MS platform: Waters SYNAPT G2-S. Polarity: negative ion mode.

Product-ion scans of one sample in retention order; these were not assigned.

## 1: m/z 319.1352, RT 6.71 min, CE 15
302.856 | 5;
276.158 | 7;
247.168 | 6;
247.130 | 5;
243.071 | 5;
243.062 | 8;
197.060 | 6;
181.051 | 7;
170.028 | 5;
161.058 | 5;
149.061 | 5;
144.110 | 18;
143.107 | 100;
136.053 | 6;
134.033 | 5;
107.905 | 5;
95.014 | 7;
85.029 | 14

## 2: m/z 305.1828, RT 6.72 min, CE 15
291.154 | 62;
279.157 | 64;
277.988 | 64;
263.164 | 76;
260.130 | 64;
237.107 | 90;
227.072 | 88;
221.070 | 60;
207.859 | 64;
193.133 | 52;
192.111 | 93;
136.111 | 50;
136.020 | 100;
135.043 | 71;
128.032 | 45;
119.050 | 57;
115.042 | 66;
93.037 | 64

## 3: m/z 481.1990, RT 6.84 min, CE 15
481.203 | 52;
479.541 | 15;
414.190 | 18;
413.209 | 48;
413.163 | 16;
383.161 | 13;
306.177 | 18;
305.211 | 22;
305.171 | 100;
262.189 | 15;
261.184 | 14;
220.104 | 23;
149.060 | 26;
136.053 | 23;
113.023 | 13;
89.919 | 23;
85.028 | 26;
69.999 | 21

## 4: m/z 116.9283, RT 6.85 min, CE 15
116.929 | 100

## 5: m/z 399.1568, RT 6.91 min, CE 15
332.175 | 16;
331.172 | 100;
313.162 | 4;
121.030 | 5;
75.009 | 5

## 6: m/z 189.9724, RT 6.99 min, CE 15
189.973 | 100;
147.009 | 4;
128.993 | 16;
128.007 | 14;
126.017 | 8;
126.010 | 53;
125.892 | 6;
125.160 | 5;
79.981 | 17;
62.921 | 6

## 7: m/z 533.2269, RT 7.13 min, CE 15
533.234 | 6;
533.221 | 9;
467.249 | 8;
466.245 | 36;
465.241 | 100;
465.137 | 5;
245.116 | 5

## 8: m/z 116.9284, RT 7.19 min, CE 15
116.928 | 100;
100.112 | 23;
100.101 | 18;
99.929 | 54;
99.925 | 44

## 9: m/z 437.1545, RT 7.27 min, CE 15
391.279 | 7;
377.279 | 6;
371.163 | 8;
370.172 | 28;
369.167 | 100;
322.367 | 5;
317.219 | 7;
283.169 | 6;
193.036 | 9;
165.051 | 6;
126.056 | 5;
96.959 | 11

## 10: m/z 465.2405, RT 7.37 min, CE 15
465.239 | 100;
424.084 | 11;
421.172 | 8;
414.088 | 11;
397.269 | 14;
396.252 | 9;
358.903 | 11;
334.680 | 9;
297.722 | 8;
289.986 | 10;
264.257 | 9;
204.972 | 9;
204.959 | 11;
184.979 | 9;
129.020 | 11;
113.025 | 14;
112.987 | 10;
83.032 | 10

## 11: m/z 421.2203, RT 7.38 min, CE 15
421.219 | 100;
333.205 | 66;
310.076 | 43;
290.177 | 50;
286.798 | 38;
272.052 | 32;
253.030 | 32;
218.945 | 59;
203.938 | 54;
191.141 | 32;
178.127 | 34;
171.137 | 38;
156.951 | 39;
149.909 | 34;
116.927 | 32;
80.968 | 57;
80.964 | 42;
79.958 | 45

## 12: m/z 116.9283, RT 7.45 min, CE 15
111.280 | 25;
101.923 | 14;
99.926 | 100;
95.306 | 18;
92.824 | 35;
89.813 | 15;
87.874 | 32;
86.271 | 38;
78.278 | 13;
77.794 | 10;
68.574 | 13;
56.698 | 11;
52.361 | 22;
51.593 | 16;
50.882 | 14;
50.762 | 11
